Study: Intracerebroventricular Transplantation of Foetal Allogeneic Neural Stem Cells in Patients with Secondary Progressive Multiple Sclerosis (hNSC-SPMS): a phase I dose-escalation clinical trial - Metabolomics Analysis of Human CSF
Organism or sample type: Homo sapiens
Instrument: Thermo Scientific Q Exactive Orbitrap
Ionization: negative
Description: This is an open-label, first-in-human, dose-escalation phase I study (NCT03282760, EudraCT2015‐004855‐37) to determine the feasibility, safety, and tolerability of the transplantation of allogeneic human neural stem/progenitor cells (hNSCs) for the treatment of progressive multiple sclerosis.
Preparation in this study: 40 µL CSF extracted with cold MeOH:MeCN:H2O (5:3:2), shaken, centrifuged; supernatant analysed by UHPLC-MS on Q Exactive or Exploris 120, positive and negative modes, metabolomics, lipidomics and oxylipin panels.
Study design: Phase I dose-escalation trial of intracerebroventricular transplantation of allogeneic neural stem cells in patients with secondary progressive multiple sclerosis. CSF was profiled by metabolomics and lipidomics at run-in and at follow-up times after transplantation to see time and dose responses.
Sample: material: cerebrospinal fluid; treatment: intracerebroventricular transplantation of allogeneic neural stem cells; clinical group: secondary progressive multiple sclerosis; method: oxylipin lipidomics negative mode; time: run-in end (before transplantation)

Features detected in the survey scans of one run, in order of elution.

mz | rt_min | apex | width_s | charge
501.205 | 3.71 | 5.7e4 | 4 | -
127.038 | 3.71 | 2.2e4 | 2 | -
273.171 | 3.71 | 4.7e4 | 6 | -
397.221 | 3.72 | 2.2e4 | 3 | -
329.233 | 3.73 | 2.1e5 | 3 | 1
309.171 | 3.73 | 1.3e5 | 2 | 1
222.679 | 3.73 | 9.8e4 | 2 | -
238.672 | 3.73 | 5.6e4 | 5 | -
160.973 | 3.73 | 2.7e4 | 27 | -
469.364 | 3.73 | 2.2e4 | 1 | -
150.055 | 3.73 | 2.0e4 | 14 | -
300.025 | 3.73 | 3.0e5 | 2 | -
301.023 | 3.73 | 2.1e5 | 3 | -
241.002 | 3.73 | 1.2e5 | 2 | -
503.229 | 3.73 | 1.2e5 | 2 | 1
558.119 | 3.73 | 1.1e5 | 3 | 1
223.376 | 3.73 | 1.1e5 | 9 | 1
421.084 | 3.73 | 8.9e4 | 2 | -
315.137 | 3.73 | 7.9e4 | 2 | -
458.172 | 3.73 | 7.3e4 | 2 | -
301.006 | 3.73 | 7.0e4 | 4 | -
323.221 | 3.73 | 6.1e4 | 3 | -
345.228 | 3.73 | 5.9e4 | 2 | -
669.438 | 3.73 | 4.0e4 | 2 | 1
554.125 | 3.73 | 3.6e4 | 2 | -
626.107 | 3.73 | 3.5e4 | 2 | -
517.244 | 3.73 | 3.4e4 | 2 | -
127.038 | 3.73 | 3.2e4 | 2 | -
513.240 | 3.73 | 3.2e4 | 5 | -
658.135 | 3.73 | 2.7e4 | 2 | -
227.165 | 3.74 | 1.9e5 | 5 | 1
367.029 | 3.74 | 1.8e5 | 2 | 1
422.190 | 3.74 | 1.4e5 | 63 | -
357.014 | 3.74 | 1.3e5 | 3 | -
315.058 | 3.74 | 1.2e5 | 3 | -
259.013 | 3.74 | 8.4e4 | 2 | -
453.141 | 3.74 | 7.5e4 | 2 | -
282.995 | 3.74 | 7.3e4 | 3 | -
283.264 | 3.74 | 5.8e4 | 19 | -
239.445 | 3.74 | 5.7e4 | 15 | -
573.365 | 3.74 | 5.4e4 | 4 | -
243.018 | 3.74 | 5.3e4 | 2 | -
376.024 | 3.74 | 4.7e4 | 2 | -
284.974 | 3.74 | 3.6e4 | 1 | -
208.976 | 3.74 | 3.5e4 | 3 | -
405.089 | 3.74 | 3.0e4 | 2 | -
361.064 | 3.74 | 2.8e4 | 1 | -
225.359 | 3.74 | 2.5e4 | 2 | -
559.088 | 3.74 | 2.5e4 | 2 | -
359.011 | 3.74 | 2.4e4 | 3 | -
236.105 | 3.74 | 2.7e5 | 2 | 1
283.111 | 3.74 | 2.1e5 | 3 | 1
221.154 | 3.74 | 1.8e5 | 3 | 1
361.163 | 3.74 | 1.3e5 | 3 | -
351.035 | 3.74 | 7.9e4 | 4 | 1
220.146 | 3.74 | 4.5e4 | 2 | -
316.057 | 3.74 | 2.3e4 | 2 | -
315.021 | 3.74 | 2.2e4 | 3 | -
401.254 | 3.74 | 2.0e4 | 8 | -
279.128 | 3.75 | 4.3e4 | 2 | -
309.084 | 3.75 | 3.2e4 | 4 | -
311.063 | 3.75 | 2.6e4 | 6 | -
351.134 | 3.75 | 2.0e4 | 1 | -
411.158 | 3.76 | 5.0e4 | 58 | 1
431.265 | 3.76 | 4.6e4 | 2 | -
431.229 | 3.76 | 2.8e4 | 3 | -
127.038 | 3.76 | 2.5e4 | 3 | -
695.300 | 3.76 | 3.7e4 | 2 | -
263.165 | 3.76 | 2.5e4 | 2 | -
257.176 | 3.77 | 2.2e5 | 3 | 1
467.265 | 3.77 | 7.2e4 | 2 | -
581.241 | 3.77 | 6.9e4 | 2 | -
237.044 | 3.77 | 5.8e4 | 3 | -
279.158 | 3.77 | 4.5e4 | 3 | -
605.238 | 3.77 | 4.3e4 | 2 | -
253.075 | 3.77 | 3.8e4 | 3 | -
438.213 | 3.78 | 3.9e4 | 2 | -
445.296 | 3.78 | 1.5e5 | 2 | 1
393.228 | 3.78 | 4.8e4 | 2 | -
315.181 | 3.78 | 4.0e4 | 3 | -
253.144 | 3.78 | 2.2e4 | 28 | -
187.133 | 3.80 | 1.4e5 | 3 | 1
295.154 | 3.80 | 2.5e4 | 8 | -
343.213 | 3.80 | 1.0e5 | 2 | 1
431.219 | 3.80 | 6.5e4 | 2 | -
341.233 | 3.80 | 3.6e4 | 4 | -
489.249 | 3.80 | 2.5e4 | 2 | -
365.195 | 3.80 | 2.5e4 | 2 | -
433.217 | 3.80 | 2.3e4 | 2 | -
391.286 | 3.81 | 4.2e4 | 3 | -
127.038 | 3.81 | 2.2e4 | 7 | -
269.176 | 3.81 | 2.3e4 | 19 | -
448.307 | 3.82 | 2.5e5 | 2 | 1
285.134 | 3.82 | 1.5e5 | 2 | 1
431.265 | 3.82 | 5.1e4 | 2 | -
211.061 | 3.82 | 3.1e4 | 2 | -
516.294 | 3.82 | 2.4e4 | 2 | -
155.107 | 3.82 | 2.2e4 | 15 | -
372.239 | 3.82 | 2.0e4 | 2 | -
327.164 | 3.83 | 2.8e4 | 3 | -
